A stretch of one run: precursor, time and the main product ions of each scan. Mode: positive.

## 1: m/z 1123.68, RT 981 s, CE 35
570.66 <7>
863.49 <3>
994.66 <8>
995.74 <4>
1037.65 <4>
1038.69 <3>
1065.61 <100>
1066.59 <57>
1095.66 <4>
1096.68 <2>
1105.63 <24>
1106.67 <16>

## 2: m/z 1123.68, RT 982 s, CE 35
570.63 <5>
863.49 <3>
994.58 <7>
995.60 <4>
1037.66 <4>
1038.68 <3>
1065.68 <100>
1066.61 <55>
1095.67 <3>
1096.66 <2>
1105.63 <23>
1106.65 <15>

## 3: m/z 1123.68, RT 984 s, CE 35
570.68 <8>
863.52 <2>
948.62 <2>
994.63 <7>
995.59 <4>
1037.62 <3>
1038.72 <3>
1065.57 <100>
1066.60 <57>
1067.72 <2>
1095.60 <3>
1096.60 <2>
1105.57 <22>
1106.64 <16>

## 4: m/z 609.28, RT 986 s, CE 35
195.06 <13>
236.12 <8>
336.16 <3>
348.21 <3>
365.18 <10>
366.31 <3>
368.17 <10>
380.18 <2>
395.26 <30>
396.36 <10>
397.23 <86>
398.23 <21>
434.24 <2>
436.19 <14>
437.27 <3>
448.20 <100>
449.25 <21>
577.20 <20>
578.23 <8>
591.18 <3>
592.06 <3>
593.22 <3>

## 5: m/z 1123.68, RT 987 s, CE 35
570.64 <5>
863.45 <2>
994.57 <8>
995.55 <4>
1037.57 <4>
1038.64 <3>
1065.62 <100>
1066.63 <58>
1095.65 <3>
1105.55 <24>
1106.62 <15>

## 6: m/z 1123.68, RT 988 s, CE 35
570.66 <4>
863.43 <2>
898.58 <2>
994.56 <7>
995.63 <4>
1037.64 <6>
1038.59 <2>
1065.55 <100>
1066.60 <60>
1067.56 <5>
1095.70 <3>
1105.56 <25>
1106.61 <16>

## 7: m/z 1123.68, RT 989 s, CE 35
570.67 <7>
863.48 <3>
994.64 <7>
995.67 <4>
1037.60 <3>
1038.59 <3>
1065.67 <100>
1066.65 <55>
1095.67 <4>
1105.67 <23>
1106.68 <15>

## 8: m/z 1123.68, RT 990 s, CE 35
570.68 <5>
863.57 <2>
994.59 <7>
995.50 <4>
1037.49 <4>
1038.57 <3>
1065.57 <100>
1066.61 <59>
1067.62 <5>
1095.66 <3>
1096.75 <2>
1105.62 <21>
1106.65 <14>

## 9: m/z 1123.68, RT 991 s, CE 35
570.72 <12>
863.36 <4>
994.59 <8>
995.64 <4>
1037.61 <4>
1038.63 <3>
1065.55 <100>
1066.61 <59>
1067.59 <2>
1095.61 <3>
1096.54 <2>
1105.65 <25>
1106.65 <14>

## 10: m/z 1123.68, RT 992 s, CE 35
570.29 <3>
571.00 <4>
863.65 <3>
994.54 <7>
995.67 <5>
1037.67 <3>
1038.66 <3>
1065.65 <100>
1066.61 <58>
1067.67 <4>
1095.63 <4>
1105.66 <24>
1106.68 <14>

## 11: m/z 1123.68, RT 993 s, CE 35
571.00 <4>
863.37 <3>
994.58 <7>
995.59 <5>
1037.64 <4>
1038.68 <2>
1065.55 <100>
1066.60 <57>
1095.82 <3>
1105.63 <24>
1106.63 <15>

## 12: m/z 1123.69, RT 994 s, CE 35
570.65 <7>
863.49 <2>
994.61 <7>
995.58 <4>
1037.68 <3>
1038.61 <2>
1065.67 <100>
1066.63 <55>
1095.71 <3>
1105.65 <22>
1106.66 <15>

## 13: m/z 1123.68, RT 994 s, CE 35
570.25 <6>
571.01 <12>
863.40 <3>
994.50 <6>
995.63 <5>
1037.62 <4>
1038.61 <2>
1065.55 <100>
1066.60 <65>
1067.56 <8>
1095.62 <3>
1096.64 <2>
1105.64 <24>
1106.65 <16>

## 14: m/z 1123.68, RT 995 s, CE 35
570.64 <12>
571.50 <4>
863.32 <3>
994.53 <7>
995.59 <4>
1037.66 <4>
1038.71 <2>
1065.58 <100>
1066.65 <57>
1067.69 <5>
1095.61 <4>
1105.64 <25>
1106.63 <15>

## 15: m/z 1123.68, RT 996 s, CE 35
570.59 <6>
571.39 <3>
863.62 <3>
994.51 <8>
995.62 <4>
1037.68 <5>
1038.67 <3>
1065.65 <100>
1066.64 <60>
1067.62 <7>
1095.58 <3>
1096.51 <2>
1105.68 <26>
1106.62 <15>
1107.83 <2>

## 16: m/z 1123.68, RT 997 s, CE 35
570.64 <13>
571.51 <3>
863.37 <2>
898.47 <2>
994.59 <6>
995.71 <5>
1037.68 <3>
1065.60 <100>
1066.64 <56>
1067.73 <4>
1095.77 <3>
1105.66 <24>
1106.66 <16>

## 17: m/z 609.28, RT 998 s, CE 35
195.16 <16>
224.19 <2>
236.14 <7>
363.26 <3>
365.12 <14>
366.32 <5>
368.25 <12>
380.22 <2>
395.21 <27>
396.45 <12>
397.22 <98>
398.22 <26>
404.24 <4>
434.15 <3>
436.14 <10>
437.26 <4>
448.20 <100>
449.27 <22>
577.17 <26>
578.23 <8>
591.19 <3>
592.28 <4>
593.30 <2>

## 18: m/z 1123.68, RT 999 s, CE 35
570.64 <8>
863.48 <2>
898.52 <2>
994.61 <7>
995.59 <3>
1037.67 <3>
1065.59 <100>
1066.61 <57>
1067.63 <3>
1095.60 <3>
1096.61 <2>
1105.65 <23>
1106.64 <15>

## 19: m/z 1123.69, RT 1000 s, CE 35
570.64 <13>
571.57 <3>
863.47 <2>
898.55 <2>
994.61 <8>
995.57 <3>
1037.57 <3>
1038.58 <2>
1065.58 <100>
1066.62 <61>
1095.64 <3>
1096.70 <2>
1105.66 <24>
1106.64 <15>

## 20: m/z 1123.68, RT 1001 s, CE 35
570.64 <11>
863.34 <3>
994.56 <8>
995.57 <5>
1037.66 <5>
1038.65 <3>
1065.59 <100>
1066.61 <65>
1067.74 <4>
1095.60 <4>
1105.63 <26>
1106.68 <17>

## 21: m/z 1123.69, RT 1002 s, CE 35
570.65 <16>
571.43 <3>
863.50 <2>
994.67 <8>
995.64 <5>
1037.65 <3>
1038.64 <2>
1065.58 <100>
1066.63 <59>
1067.62 <4>
1095.58 <4>
1105.62 <25>
1106.66 <15>

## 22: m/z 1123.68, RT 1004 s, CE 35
570.40 <6>
571.03 <11>
863.46 <3>
994.65 <7>
995.63 <4>
1037.65 <3>
1038.66 <2>
1065.61 <100>
1066.59 <59>
1095.67 <3>
1096.65 <2>
1105.63 <23>
1106.62 <16>

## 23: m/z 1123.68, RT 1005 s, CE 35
570.65 <23>
571.54 <5>
863.39 <2>
994.56 <7>
995.57 <5>
1037.61 <4>
1065.65 <100>
1066.62 <61>
1067.62 <2>
1095.72 <4>
1096.63 <3>
1105.68 <26>
1106.74 <16>

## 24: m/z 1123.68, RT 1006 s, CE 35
570.64 <21>
571.49 <7>
994.54 <8>
995.52 <4>
1037.60 <3>
1038.68 <3>
1065.56 <100>
1066.61 <63>
1067.72 <4>
1095.74 <2>
1096.66 <3>
1105.59 <22>
1106.61 <16>

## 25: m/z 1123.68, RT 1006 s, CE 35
570.69 <16>
571.51 <4>
863.35 <3>
994.66 <8>
995.63 <3>
1037.56 <3>
1038.56 <3>
1065.62 <100>
1066.62 <53>
1067.68 <3>
1095.71 <3>
1105.66 <22>
1106.66 <14>

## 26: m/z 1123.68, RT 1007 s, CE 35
541.63 <2>
570.62 <24>
571.49 <5>
863.44 <2>
994.58 <8>
995.57 <5>
1037.59 <4>
1038.62 <2>
1065.62 <100>
1066.61 <56>
1067.50 <2>
1095.58 <3>
1096.63 <3>
1105.69 <24>
1106.64 <16>

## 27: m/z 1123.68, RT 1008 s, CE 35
570.70 <21>
571.53 <6>
994.59 <7>
995.56 <4>
1037.65 <4>
1038.66 <3>
1065.64 <100>
1066.61 <55>
1095.62 <3>
1096.63 <2>
1105.67 <22>
1106.62 <12>

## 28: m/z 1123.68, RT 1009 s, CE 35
570.67 <12>
571.41 <2>
863.42 <2>
898.58 <2>
994.60 <7>
995.61 <4>
1037.66 <3>
1038.66 <2>
1065.58 <100>
1066.58 <59>
1067.58 <2>
1095.67 <3>
1096.64 <2>
1105.63 <23>
1106.66 <14>

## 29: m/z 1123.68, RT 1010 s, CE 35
570.66 <22>
571.56 <6>
863.48 <2>
994.65 <7>
995.69 <4>
1037.65 <4>
1038.62 <2>
1065.56 <100>
1066.63 <61>
1095.65 <4>
1096.63 <2>
1105.65 <23>
1106.67 <14>

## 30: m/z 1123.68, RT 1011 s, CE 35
570.68 <14>
571.45 <2>
863.60 <3>
994.60 <8>
995.59 <6>
1037.73 <3>
1038.58 <4>
1065.56 <100>
1066.60 <62>
1067.67 <5>
1095.60 <4>
1096.73 <2>
1105.62 <25>
1106.64 <16>

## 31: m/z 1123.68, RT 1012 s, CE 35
570.71 <20>
571.35 <3>
863.46 <3>
898.54 <2>
994.56 <10>
995.72 <5>
1037.75 <5>
1038.68 <2>
1061.68 <2>
1065.61 <100>
1066.59 <60>
1067.69 <5>
1095.60 <4>
1096.66 <2>
1105.66 <23>
1106.69 <15>

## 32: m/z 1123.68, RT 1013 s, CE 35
570.62 <6>
863.53 <3>
994.52 <6>
995.78 <3>
1037.70 <4>
1038.63 <4>
1061.77 <3>
1065.62 <100>
1066.63 <61>
1067.74 <5>
1095.76 <4>
1105.64 <23>
1106.74 <14>

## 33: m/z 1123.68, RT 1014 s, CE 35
570.64 <15>
571.39 <4>
863.57 <2>
898.49 <2>
994.52 <8>
995.53 <5>
1037.61 <3>
1065.59 <100>
1066.63 <61>
1067.65 <5>
1095.64 <4>
1096.64 <2>
1105.60 <23>
1106.62 <15>

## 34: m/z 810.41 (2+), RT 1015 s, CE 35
308.28 <3>
456.16 <3>
538.26 <4>
666.03 <19>
680.06 <83>
680.88 <14>
722.56 <13>
723.44 <8>
727.58 <10>
728.63 <5>
736.29 <100>
737.04 <83>
738.08 <7>
780.41 <5>
788.11 <26>
789.05 <4>
792.68 <4>
793.65 <15>
794.56 <3>
994.59 <7>
995.79 <3>
1065.46 <11>
1066.50 <5>
1164.54 <26>
1165.54 <14>
1166.58 <4>
1221.56 <10>
1222.70 <8>

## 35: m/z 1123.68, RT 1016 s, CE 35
570.30 <6>
571.08 <11>
863.44 <3>
994.58 <7>
995.60 <4>
1037.66 <4>
1038.65 <2>
1065.60 <100>
1066.64 <56>
1095.66 <3>
1096.69 <2>
1105.63 <23>
1106.64 <14>

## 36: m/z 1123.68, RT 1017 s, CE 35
570.58 <20>
571.38 <6>
863.43 <2>
898.66 <2>
994.57 <8>
995.60 <5>
1037.66 <4>
1065.59 <100>
1066.57 <59>
1067.68 <4>
1095.61 <2>
1096.81 <3>
1105.63 <22>
1106.62 <16>

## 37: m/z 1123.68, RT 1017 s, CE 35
570.69 <21>
571.51 <4>
863.42 <3>
994.63 <7>
995.64 <4>
1037.71 <4>
1065.64 <100>
1066.66 <60>
1095.76 <3>
1105.66 <25>
1106.68 <14>

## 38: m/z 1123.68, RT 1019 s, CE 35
570.35 <8>
571.06 <13>
994.63 <8>
995.60 <4>
1037.66 <3>
1038.63 <2>
1065.64 <100>
1066.60 <54>
1095.63 <3>
1096.60 <2>
1105.63 <23>
1106.66 <14>

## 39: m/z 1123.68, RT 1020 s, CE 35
570.57 <20>
571.49 <7>
863.51 <3>
898.55 <2>
994.58 <9>
995.63 <5>
1037.61 <4>
1038.62 <3>
1065.54 <100>
1066.63 <63>
1067.62 <3>
1095.75 <4>
1096.69 <2>
1105.65 <26>
1106.77 <16>

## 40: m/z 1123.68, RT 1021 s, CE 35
570.73 <19>
571.59 <3>
863.54 <2>
994.63 <6>
995.65 <4>
1037.74 <3>
1065.69 <100>
1066.60 <55>
1095.68 <3>
1105.68 <21>
1106.70 <13>

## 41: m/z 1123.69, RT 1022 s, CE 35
570.71 <16>
571.44 <4>
863.47 <3>
898.56 <2>
994.70 <7>
995.52 <4>
1037.61 <3>
1038.67 <3>
1061.71 <2>
1065.61 <100>
1066.63 <65>
1067.70 <2>
1095.67 <4>
1096.71 <2>
1105.68 <23>
1106.68 <19>

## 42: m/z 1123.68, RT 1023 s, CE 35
570.66 <19>
571.51 <4>
863.55 <2>
994.62 <8>
995.56 <4>
1037.56 <3>
1038.65 <3>
1065.63 <100>
1066.62 <54>
1067.56 <2>
1095.76 <2>
1096.70 <2>
1105.62 <22>
1106.61 <14>

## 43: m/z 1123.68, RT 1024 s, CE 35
570.55 <12>
571.37 <3>
863.48 <3>
994.61 <7>
995.59 <5>
1037.60 <5>
1038.67 <2>
1065.60 <100>
1066.60 <62>
1067.68 <4>
1095.84 <2>
1105.65 <27>
1106.68 <19>

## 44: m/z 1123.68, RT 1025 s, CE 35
570.72 <17>
571.88 <3>
863.54 <3>
864.50 <2>
898.52 <2>
994.61 <9>
995.65 <4>
1037.64 <6>
1038.78 <4>
1065.61 <100>
1066.59 <63>
1067.56 <5>
1095.71 <4>
1105.70 <22>
1106.68 <15>
1107.79 <3>

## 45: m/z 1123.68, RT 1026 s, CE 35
570.66 <23>
571.50 <5>
863.53 <3>
994.59 <8>
995.58 <4>
1037.64 <4>
1038.76 <2>
1065.63 <100>
1066.66 <60>
1095.80 <4>
1105.65 <25>
1106.68 <16>

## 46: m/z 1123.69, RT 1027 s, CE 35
570.92 <21>
571.78 <4>
863.70 <4>
864.76 <2>
898.80 <2>
994.81 <11>
995.81 <6>
1037.89 <6>
1038.88 <4>
1062.04 <2>
1065.21 <2>
1065.89 <100>
1066.71 <59>
1095.70 <5>
1096.70 <3>
1105.74 <36>
1106.61 <22>

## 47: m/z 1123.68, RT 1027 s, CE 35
570.40 <10>
571.05 <17>
863.58 <2>
994.63 <7>
995.62 <4>
1037.65 <4>
1038.66 <2>
1065.65 <100>
1066.63 <55>
1095.65 <4>
1105.62 <22>
1106.63 <14>

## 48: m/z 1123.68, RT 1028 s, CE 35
541.69 <2>
570.32 <9>
571.00 <20>
994.58 <6>
995.59 <5>
1037.62 <3>
1038.67 <2>
1065.60 <100>
1066.59 <64>
1067.67 <3>
1095.60 <4>
1105.58 <23>
1106.60 <14>

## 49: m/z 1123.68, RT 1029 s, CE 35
570.67 <12>
863.38 <2>
994.59 <8>
995.66 <5>
1037.74 <5>
1065.64 <100>
1066.64 <56>
1067.59 <5>
1095.49 <3>
1105.65 <23>
1106.64 <14>

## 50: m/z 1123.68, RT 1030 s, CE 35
570.68 <5>
863.41 <2>
994.58 <7>
995.65 <4>
1037.61 <4>
1038.70 <3>
1065.62 <100>
1066.61 <62>
1067.71 <2>
1095.64 <4>
1096.69 <2>
1105.64 <24>
1106.70 <17>

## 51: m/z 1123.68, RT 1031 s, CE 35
570.65 <19>
571.48 <4>
863.36 <3>
898.56 <2>
994.58 <8>
995.64 <5>
1037.62 <4>
1038.67 <3>
1065.60 <100>
1066.60 <66>
1067.62 <2>
1095.54 <3>
1105.65 <27>
1106.65 <17>

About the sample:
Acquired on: LTQ-FT (Thermo Fisher Scientific)
This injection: blank injection
Dataset: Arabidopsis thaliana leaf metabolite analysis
